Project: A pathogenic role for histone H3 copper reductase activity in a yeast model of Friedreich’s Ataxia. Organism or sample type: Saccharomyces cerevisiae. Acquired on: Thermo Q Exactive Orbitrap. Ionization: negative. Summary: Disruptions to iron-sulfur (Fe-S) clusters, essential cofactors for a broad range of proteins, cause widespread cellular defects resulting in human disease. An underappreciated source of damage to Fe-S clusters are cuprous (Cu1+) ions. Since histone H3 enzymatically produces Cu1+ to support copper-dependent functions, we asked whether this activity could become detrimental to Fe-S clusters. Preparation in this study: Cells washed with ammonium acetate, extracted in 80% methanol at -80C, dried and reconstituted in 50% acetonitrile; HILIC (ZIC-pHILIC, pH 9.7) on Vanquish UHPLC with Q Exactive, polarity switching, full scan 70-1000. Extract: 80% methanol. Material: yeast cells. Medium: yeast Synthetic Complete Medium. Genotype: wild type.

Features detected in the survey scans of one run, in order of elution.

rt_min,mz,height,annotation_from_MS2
7.14,154.082,4.5e6,
7.14,521.117,3.4e6,
7.14,154.087,2.6e6,
7.14,288.119,2.5e6,
7.14,71.012,2.5e6,
7.14,154.066,2.3e6,
7.14,154.069,2.1e6,
7.19,309.131,4.6e7,
7.19,155.058,7.0e6,
7.19,154.054,5.8e6,
7.19,154.056,4.4e6,
7.19,154.067,3.9e6,
7.19,154.112,3.9e6,
7.19,154.039,3.5e6,
7.19,110.071,2.4e6,
7.19,137.034,2.2e6,
7.19,154.052,2.1e6,
7.19,154.037,1.5e6,
7.24,154.081,3.7e6,
7.24,411.164,1.8e6,
7.28,318.095,1.6e6,
7.33,334.125,5.7e7,
7.33,165.039,1.1e7,
7.33,292.103,3.3e6,
7.33,218.077,3.2e6,
7.33,365.050,3.1e6,
7.33,344.002,1.6e6,
7.38,88.039,5.6e7,
7.38,179.055,4.3e7,
7.38,231.098,2.5e7,
7.38,89.023,2.0e7,
7.38,113.023,1.4e7,
7.38,101.023,1.0e7,
7.38,119.033,9.6e6,
7.38,359.119,9.3e6,
7.38,161.044,8.5e6,
7.38,367.104,6.1e6,
7.38,268.103,6.0e6,
7.38,71.012,5.8e6,
7.38,143.034,5.3e6,
7.38,215.032,5.1e6,
7.38,282.064,4.9e6,
7.38,222.061,4.5e6,
7.38,281.107,4.2e6,
7.38,202.082,3.9e6,
7.38,131.034,2.4e6,
7.38,262.092,2.2e6,
7.38,149.044,1.8e6,
7.38,462.127,1.5e6,
7.43,88.039,4.8e7,
7.43,307.114,3.3e6,
7.43,264.054,1.9e6,
7.43,209.066,1.9e6,
7.43,213.016,1.8e6,
7.43,421.586,1.8e6,
7.43,258.061,1.5e6,
7.48,145.060,5.5e8,
7.48,664.116,2.4e7,
7.48,263.070,6.5e6,
7.48,331.554,4.2e6,
7.48,215.114,4.0e6,
7.48,300.130,3.6e6,
7.52,325.124,1.0e8,
7.52,195.050,2.2e7,
7.52,145.014,3.3e6,
7.52,187.107,2.9e6,
7.62,113.034,1.2e7,
7.62,311.109,9.1e6,
7.62,145.054,6.4e6,
7.62,526.117,6.3e6,
7.62,146.058,6.1e6,
7.62,145.040,5.2e6,
7.62,145.079,4.8e6,
7.62,145.065,4.0e6,
7.62,145.052,2.3e6,
7.62,145.068,2.1e6,
7.62,145.051,2.1e6,
7.62,842.163,2.1e6,
7.62,145.072,1.9e6,
7.62,145.049,1.7e6,
7.66,145.060,8.8e8,
7.66,346.055,1.6e8,
7.66,127.050,2.3e7,
7.66,291.130,1.7e7,
7.66,492.123,7.5e6,
7.66,277.114,4.6e6,
7.66,693.117,3.3e6,
7.66,125.034,2.0e6,
7.71,808.169,1.5e7,
7.71,382.549,3.4e6,
7.71,145.084,2.8e6,
7.76,131.045,1.3e8,
7.76,113.034,1.5e7,
7.76,114.018,5.6e6,
7.76,173.092,4.9e6,
7.76,766.106,1.6e6,
7.81,249.054,1.2e8,gamma-Glutamylcysteine; C8H14N2O5S [M-H]-
7.81,596.116,6.2e6,
7.81,794.154,3.4e6,
7.81,171.076,3.4e6,
7.81,499.116,2.8e6,
7.81,912.162,1.9e6,
7.85,662.100,3.8e7,
7.85,121.039,5.5e6,
7.85,540.052,5.2e6,
7.85,73.568,1.8e6,
7.85,274.140,1.6e6,
7.90,275.088,7.9e6,
7.90,653.138,3.3e6,
7.90,969.183,3.0e6,
7.94,104.034,4.2e7,
7.94,556.137,6.0e6,
7.99,191.055,5.6e6,
7.99,377.120,1.6e6,
8.03,306.076,7.7e8,
8.03,188.055,2.3e8,
8.03,613.158,5.6e7,
8.03,152.533,3.9e7,
8.03,261.072,1.5e7,
8.03,144.065,4.3e6,
8.03,272.088,4.0e6,
8.03,920.242,2.9e6,
8.03,170.044,2.4e6,
8.03,520.099,2.3e6,
8.03,307.123,2.2e6,
8.03,76.519,2.0e6,
8.08,146.044,1.1e9,
8.08,104.034,9.5e7,
8.08,74.023,1.1e7,
8.08,213.016,6.0e6,
8.08,306.057,5.0e6,
8.08,306.135,2.7e6,
8.08,306.061,2.5e6,
8.08,306.217,2.1e6,
8.08,305.929,1.7e6,
8.13,146.033,6.2e6,
8.13,146.070,6.1e6,
8.13,214.047,3.0e6,
8.13,306.014,2.8e6,
8.13,306.130,2.4e6,
8.13,146.072,1.6e6,
8.17,418.068,1.9e7,
8.17,78.958,6.3e6,
8.22,110.984,3.7e7,
8.22,258.038,3.0e7,
8.22,146.037,2.3e7,
8.22,146.063,2.1e7,
8.22,146.049,1.4e7,
8.22,146.020,1.3e7,
8.22,146.091,1.3e7,
8.22,145.996,9.3e6,
8.22,146.052,8.8e6,
8.22,146.035,7.0e6,
8.22,146.031,6.8e6,
8.22,146.028,6.3e6,
8.22,146.057,5.2e6,
8.22,177.033,2.0e6,
8.27,146.044,3.5e9,
8.27,128.034,1.5e8,
8.27,102.055,7.2e7,
8.27,293.098,1.4e7,
8.27,147.042,1.1e7,
8.32,146.038,2.4e7,
8.32,146.024,2.3e7,
8.32,174.087,2.1e7,
8.32,145.997,1.4e7,
8.32,321.140,1.1e7,
8.32,146.092,1.1e7,
8.32,286.080,9.9e6,
8.32,131.081,4.7e6,
8.32,222.977,3.5e6,
8.32,200.055,3.3e6,C8H10NO5-
8.32,315.080,1.7e6,
8.36,146.060,5.4e6,
8.36,259.093,2.3e6,
8.36,174.039,1.8e6,
8.41,488.160,3.6e6,
8.41,244.022,2.7e6,
8.41,283.104,1.9e6,
8.41,279.082,1.7e6,
8.41,453.100,1.6e6,
8.46,177.039,1.6e7,
8.46,132.023,8.1e6,
8.46,132.012,5.4e6,
8.46,132.022,3.2e6,
8.46,159.029,2.7e6,
8.46,304.114,2.0e6,
8.46,247.038,1.9e6,
8.46,217.082,1.5e6,
8.51,132.029,1.4e9,
8.51,133.032,6.5e7,
8.51,115.002,2.9e7,
8.51,88.039,2.6e7,
8.51,162.039,1.7e7,
8.51,114.018,1.1e7,
8.51,466.085,4.6e6,
8.51,147.028,4.0e6,
8.51,265.067,3.6e6,
8.51,211.000,2.9e6,
8.51,71.012,2.2e6,
8.51,287.049,1.8e6,
8.51,321.984,1.6e6,
8.56,474.145,2.1e7,
8.56,132.069,5.0e6,
8.56,132.050,3.1e6,
8.56,132.043,3.0e6,
8.56,131.989,2.7e6,
8.56,269.088,1.7e6,
8.60,341.108,1.2e7,
8.60,308.098,7.1e6,
8.60,132.008,3.2e6,
8.60,304.043,3.0e6,
8.60,247.093,2.6e6,
8.60,273.037,1.6e6,
8.65,171.005,7.7e6,
8.65,309.075,6.6e6,
8.65,229.011,4.3e6,
8.65,274.104,2.4e6,
8.65,456.065,1.5e6,
8.70,112.039,4.1e7,
8.70,190.017,3.6e7,
8.70,117.018,3.3e7,
8.70,381.042,6.2e6,
8.70,203.066,6.2e6,
8.70,166.013,3.6e6,
8.75,323.028,4.4e7,
8.75,96.968,2.1e6,
8.75,514.052,1.8e6,
8.80,606.072,6.4e7,
8.80,426.021,1.9e7,
8.80,302.533,1.3e7,
8.80,73.028,9.3e6,
8.80,99.007,5.9e6,
8.80,360.015,4.6e6,
8.80,175.023,2.1e6,
8.80,178.050,1.9e6,
8.80,117.052,1.8e6,
8.80,493.025,1.6e6,
8.84,298.069,8.3e6,
8.84,168.989,7.9e6,
8.84,117.005,3.2e6,
8.84,117.013,3.1e6,
8.84,258.038,2.0e6,
8.89,117.018,4.9e8,
8.89,96.968,3.6e6,
8.89,334.032,2.1e6,
8.89,870.177,1.6e6,
8.94,275.124,2.7e7,
8.94,147.028,2.1e7,
8.94,202.118,4.2e6,
8.94,117.004,3.1e6,
8.94,129.018,1.6e6,
8.98,263.096,2.7e7,
8.98,230.125,3.1e6,
8.98,233.086,1.8e6,
9.03,281.107,2.0e7,
9.03,233.077,5.0e6,
9.03,162.039,3.9e6,
9.03,260.088,3.7e6,
9.03,294.082,1.6e6,
9.08,145.013,4.0e7,
9.08,101.023,9.0e6,
9.08,229.011,2.4e6,
9.08,219.061,2.3e6,
9.18,221.059,6.7e7,
9.18,319.036,3.9e7,
9.18,417.013,5.0e6,
9.18,557.026,4.5e6,
9.18,404.052,3.5e6,
9.23,194.945,3.8e8,
9.23,96.968,3.3e8,
9.23,292.923,1.7e8,
9.23,176.935,8.8e7,
9.23,390.899,3.0e7,
9.23,179.055,2.8e7,
9.23,277.032,4.1e6,
9.23,655.003,3.1e6,
9.23,752.980,1.7e6,
9.23,612.966,1.6e6,
9.28,488.876,5.4e6,
9.28,96.958,2.6e6,
9.28,96.943,2.5e6,
9.28,96.965,2.3e6,
9.28,158.924,2.1e6,
9.28,194.914,2.1e6,
9.28,194.873,2.0e6,
9.28,420.020,2.0e6,
9.28,194.954,2.0e6,
9.28,96.993,1.7e6,
9.33,78.958,2.7e7,
9.33,322.043,3.0e6,
9.37,134.046,6.1e6,
9.37,356.998,2.9e6,
9.37,377.149,1.5e6,
9.42,230.990,3.0e6,
9.42,133.007,1.9e6,
9.42,132.995,1.9e6,
9.42,133.035,1.6e6,
9.47,133.013,3.1e8,
9.47,115.002,2.9e7,
9.47,259.022,6.3e6,
9.47,275.021,5.3e6,
9.47,274.140,2.7e6,
9.47,71.012,1.6e6,
9.47,445.052,1.5e6,
9.52,203.066,2.0e6,
9.62,178.050,6.8e6,
9.62,298.092,2.3e6,
9.67,189.050,2.1e6,
9.77,565.046,2.4e7,
9.77,289.115,1.5e7,Argininosuccinic acid; C10H18N4O6 [M-H]-
9.77,282.019,2.2e6,
9.82,505.987,5.9e6,
9.87,402.994,3.5e7,
9.87,500.970,2.9e6,
9.92,362.050,8.5e6,
9.92,350.102,3.7e6,
9.97,175.035,2.2e6,
10.02,356.998,4.0e6,
10.07,259.022,4.6e7,
10.07,519.050,4.1e6,
10.07,317.098,1.8e6,
10.12,445.014,1.6e6,
10.17,341.108,1.6e7,
10.22,184.984,7.9e6,
10.22,370.977,2.3e6,
10.22,439.084,2.1e6,
10.27,402.010,3.8e6,
10.39,168.980,2.8e6,
10.54,205.034,7.1e6,
10.59,611.143,4.2e7,
10.59,305.068,1.6e7,
10.65,96.958,3.2e7,
10.65,264.942,6.9e6,
10.65,166.974,4.0e6,
10.65,275.088,2.1e6,
10.70,554.121,5.1e6,
10.70,276.557,2.1e6,
10.70,194.934,1.6e6,
10.75,194.926,2.3e8,
10.75,195.926,3.3e6,
10.75,176.916,1.8e6,
10.75,97.958,1.7e6,
10.80,372.983,1.7e6,
10.85,131.081,4.7e6,
10.85,275.017,3.4e6,
10.90,482.960,5.9e6,
10.90,442.016,2.8e6,
11.01,173.008,2.4e7,
11.01,129.018,7.6e6,
11.06,191.018,2.1e8,
11.06,111.007,7.2e6,
11.06,230.999,1.9e6,
11.16,604.068,3.0e6,
11.21,205.034,2.0e7,
11.58,422.086,3.2e6,
11.64,304.060,5.7e6,
11.64,132.029,4.0e6,
11.64,370.019,2.7e6,
11.64,464.096,1.7e6,
11.68,306.075,1.2e7,
11.73,145.097,6.5e8,
11.73,146.100,4.2e7,
11.73,96.968,5.1e6,
11.78,145.092,1.6e7,
11.78,145.091,9.2e6,
11.78,145.073,4.2e6,
11.78,145.120,2.7e6,
11.78,145.088,2.3e6,
11.78,243.074,1.7e6,
11.83,145.097,1.1e9,
11.83,291.203,8.8e6,
11.88,145.103,9.1e6,
11.88,145.090,7.8e6,
11.88,145.077,7.8e6,
11.88,146.094,7.3e6,
11.88,145.143,4.1e6,
11.88,145.104,3.6e6,
11.88,173.092,2.6e6,
11.88,145.049,1.8e6,
11.88,313.185,1.6e6,
11.88,145.113,1.6e6,
11.93,166.053,1.9e6,
12.03,154.061,1.1e7,
12.22,173.042,2.5e6,
12.27,173.111,4.2e6,
12.27,173.096,4.1e6,
12.27,173.078,3.9e6,
12.27,173.070,1.8e6,
12.27,173.113,1.6e6,
12.32,173.103,6.4e8,
12.32,347.215,9.9e7,C12H27N8O4-
12.32,521.326,5.8e7,
12.32,131.081,4.1e7,
12.32,695.438,2.2e7,
12.32,174.100,8.7e6,
12.32,869.549,5.1e6,
12.32,156.076,4.5e6,
12.32,583.326,3.8e6,
12.37,173.128,3.8e6,
